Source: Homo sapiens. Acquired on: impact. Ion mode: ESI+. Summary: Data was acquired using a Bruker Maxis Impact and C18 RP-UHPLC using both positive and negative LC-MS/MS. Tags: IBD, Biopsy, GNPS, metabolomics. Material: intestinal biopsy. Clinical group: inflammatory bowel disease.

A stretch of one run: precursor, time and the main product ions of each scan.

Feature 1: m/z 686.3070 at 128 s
- 398.234:100
- 686.307:87
- 244.159:33
- 399.238:24
- 301.178:19
- 622.016:10
- 289.079:5
- 127.084:5
- 302.181:4
- 155.080:4
- 226.150:3

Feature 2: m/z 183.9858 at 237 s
- 165.975:100
- 122.004:38
- 108.001:37
- 166.981:9
- 138.964:7
- 123.011:7
- 183.985:5
- 167.970:4

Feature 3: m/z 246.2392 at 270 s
- 246.239:100
- 228.227:20
- 106.084:10
- 88.075:8
- 184.203:7

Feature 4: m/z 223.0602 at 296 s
- 209.010:100
- 190.998:62
- 207.030:42
- 210.010:20
- 169.031:11
- 133.009:9
- 73.049:9
- 196.976:8
- 136.925:8
- 191.998:8

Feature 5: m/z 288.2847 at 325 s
- 288.285:100
- 270.273:18
- 271.279:7
- 106.086:3

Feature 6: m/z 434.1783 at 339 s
- 119.084:100
- 135.078:95
- 107.081:20
- 303.118:16
- 120.085:12
- 108.087:12
- 136.082:9

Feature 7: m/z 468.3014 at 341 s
- 184.070:100
- 104.105:30
- 468.298:18
- 124.999:11
- 285.239:9
- 185.076:7
- 450.290:4

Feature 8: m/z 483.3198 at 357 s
- 184.070:100
- 104.106:32
- 185.072:7
- 299.254:7
- 124.998:6
- 483.325:5
- 186.078:4
- 300.254:3

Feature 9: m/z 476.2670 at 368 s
- 433.226:100
- 313.269:33
- 434.228:17
- 195.000:10
- 405.156:10
- 449.192:10
- 415.216:7
- 387.142:7
- 476.263:7
- 406.155:6
- 353.256:5
- 314.272:4
- 120.965:4
- 369.130:4
- 423.167:3
- 337.268:3
- 351.125:3

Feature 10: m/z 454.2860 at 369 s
- 313.269:100
- 314.273:22
- 282.274:17
- 155.008:4
- 283.277:4

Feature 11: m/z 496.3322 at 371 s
- 184.070:100
- 104.106:21
- 496.332:17
- 124.998:8
- 185.074:7
- 313.269:5
- 86.096:4
- 478.322:4

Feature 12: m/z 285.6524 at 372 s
- 184.071:100
- 180.954:49
- 112.989:43
- 104.104:43
- 154.939:40
- 124.997:37
- 198.964:35
- 136.928:34
- 210.968:31
- 131.000:31
- 162.945:26
- 228.974:20
- 118.919:19
- 172.951:18
- 216.974:17
- 149.004:12
- 240.025:11

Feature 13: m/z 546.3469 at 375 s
- 184.071:100
- 546.347:30
- 146.980:20
- 104.106:20
- 339.284:14
- 485.259:13
- 185.073:9
- 124.997:6
- 544.326:5
- 258.108:4
- 340.291:4
- 86.098:4
- 166.061:3

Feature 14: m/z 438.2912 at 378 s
- 266.280:100
- 284.290:20
- 267.284:18
- 438.292:9
- 364.256:7
- 155.008:5
- 420.281:4
- 285.293:4

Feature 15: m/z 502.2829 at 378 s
- 459.241:100
- 339.284:41
- 475.206:30
- 460.242:26
- 502.284:16
- 195.001:16
- 441.229:13
- 476.208:12
- 340.290:10
- 120.963:6
- 379.275:5
- 461.246:5
- 457.200:4
- 442.231:4
- 176.989:4
- 445.258:3
- 136.929:3
- 493.216:3

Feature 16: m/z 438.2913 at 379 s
- 266.280:100
- 284.291:20
- 267.284:20
- 155.007:9
- 438.289:7
- 364.256:5
- 98.985:3
- 285.293:3

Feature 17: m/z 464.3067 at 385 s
- 292.295:100
- 310.306:29
- 293.299:25
- 464.306:11
- 446.297:8
- 390.270:8
- 155.007:8
- 311.309:7
- 294.299:3

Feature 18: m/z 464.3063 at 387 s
- 292.295:100
- 310.304:22
- 293.298:20
- 464.306:13
- 446.298:9
- 390.272:9
- 311.310:5
- 155.009:4

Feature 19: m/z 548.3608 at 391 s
- 184.070:100
- 548.360:27
- 104.106:18
- 133.084:13
- 461.258:12
- 185.079:11
- 124.998:10
- 341.303:9
- 451.226:7
- 342.301:7
- 530.360:6
- 247.201:6
- 407.196:6

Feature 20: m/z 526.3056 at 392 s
- 341.300:100
- 342.304:26
- 184.071:18
- 155.008:16
- 354.296:13
- 173.019:12
- 98.983:7
- 88.039:5
- 267.264:4
- 421.265:3
- 355.299:3

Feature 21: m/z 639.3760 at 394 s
- 639.374:100
- 636.367:8
- 247.202:8
- 133.083:5
- 636.866:5
- 291.225:4
- 121.063:3
- 124.077:2
- 177.111:2
- 637.865:2
- 165.088:2
- 144.073:2
- 102.067:2
- 147.077:2
- 188.101:2
- 451.220:2
- 80.054:2
- 407.203:1

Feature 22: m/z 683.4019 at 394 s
- 683.399:100
- 133.086:10
- 680.389:8
- 291.230:8
- 681.390:6
- 622.024:5
- 680.907:4
- 177.110:3
- 166.088:3
- 247.197:3
- 525.273:3
- 89.060:3
- 363.169:3

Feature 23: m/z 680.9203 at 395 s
- 133.083:100
- 247.200:100
- 144.075:99
- 177.111:95

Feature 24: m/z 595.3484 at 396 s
- 595.346:100
- 592.838:9
- 592.336:9
- 477.223:8
- 133.085:6
- 89.059:5
- 593.356:4
- 520.268:4
- 144.074:4
- 291.227:3
- 247.203:3
- 459.209:3
- 121.062:3
- 341.303:3
- 177.110:3
- 495.241:3

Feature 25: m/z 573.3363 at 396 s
- 573.333:100
- 477.222:20
- 570.324:11
- 495.233:11
- 269.978:9
- 478.222:7
- 262.912:7
- 89.060:7
- 213.956:6
- 459.211:6
- 536.242:6
- 210.962:6
- 244.946:5
- 121.065:5
- 144.074:4
- 341.301:4
- 172.948:4
- 570.832:4

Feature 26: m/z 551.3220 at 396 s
- 551.321:100
- 548.315:10
- 477.222:8
- 548.806:8
- 121.064:7
- 495.240:7
- 177.110:6
- 133.082:5
- 549.309:5
- 247.197:5
- 407.196:5
- 520.258:5

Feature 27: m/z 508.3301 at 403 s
- 367.314:100
- 368.321:34
- 336.320:20

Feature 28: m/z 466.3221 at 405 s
- 294.312:100
- 295.315:26
- 312.320:19
- 466.324:10
- 463.298:9
- 392.288:7
- 313.324:7
- 155.009:6
- 448.316:5
- 464.296:4
- 98.983:3

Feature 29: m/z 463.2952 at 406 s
- 294.312:100
- 312.322:29
- 463.295:17
- 295.314:14
- 155.008:8
- 448.318:6
- 392.288:6
- 415.177:4
- 313.331:4

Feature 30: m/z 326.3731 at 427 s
- 326.375:100
- 186.219:32
- 187.220:5

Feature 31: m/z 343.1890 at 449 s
- 343.189:100
- 263.094:4
- 205.053:3
- 151.007:3
- 211.063:3
- 229.070:3
- 201.041:3
- 105.001:2
- 183.030:2
- 184.039:2
- 171.033:2
- 165.019:2
- 281.101:2
- 189.040:2
- 153.020:2
- 193.085:2
- 197.045:1
- 225.040:1

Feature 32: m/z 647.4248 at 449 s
- 343.189:100
- 361.199:29
- 344.193:22
- 362.202:5

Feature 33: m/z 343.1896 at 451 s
- 343.190:100
- 337.201:10
- 171.029:6
- 263.087:5

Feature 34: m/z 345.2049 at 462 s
- 345.205:100
- 110.976:4
- 171.031:4
- 283.117:4

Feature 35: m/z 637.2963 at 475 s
- 581.235:100
- 637.295:39
- 393.080:32
- 582.238:31
- 525.175:27
- 337.019:18
- 526.172:9
- 147.117:6
- 469.110:6
- 394.082:5
- 239.043:5
- 583.245:5

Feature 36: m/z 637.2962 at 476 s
- 581.234:100
- 393.080:40
- 525.172:36
- 637.296:34
- 582.237:33
- 337.018:31
- 526.176:9
- 147.115:8
- 394.085:7
- 469.109:6
- 583.240:6
- 239.042:4
- 338.022:4

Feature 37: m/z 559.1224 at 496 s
- 559.122:100
- 356.065:6
- 223.059:6
- 301.055:6
- 357.057:5
- 286.996:5
- 73.046:4

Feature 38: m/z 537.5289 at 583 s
- 282.274:100
- 283.278:23
- 299.301:19
- 281.290:15
- 300.304:5

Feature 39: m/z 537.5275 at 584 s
- 282.275:100
- 283.278:21
- 299.301:19
- 281.292:13
- 300.305:4
- 537.527:3

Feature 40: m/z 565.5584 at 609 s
- 282.275:100
- 310.306:95
- 299.301:24
- 283.278:22
- 327.331:20
- 311.310:20
- 281.290:14
- 309.322:13
- 565.556:7
- 300.305:6
- 328.334:4

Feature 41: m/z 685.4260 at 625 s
- 685.425:100
- 497.270:1
- 552.320:1
- 553.320:1
- 665.449:1
- 609.397:1
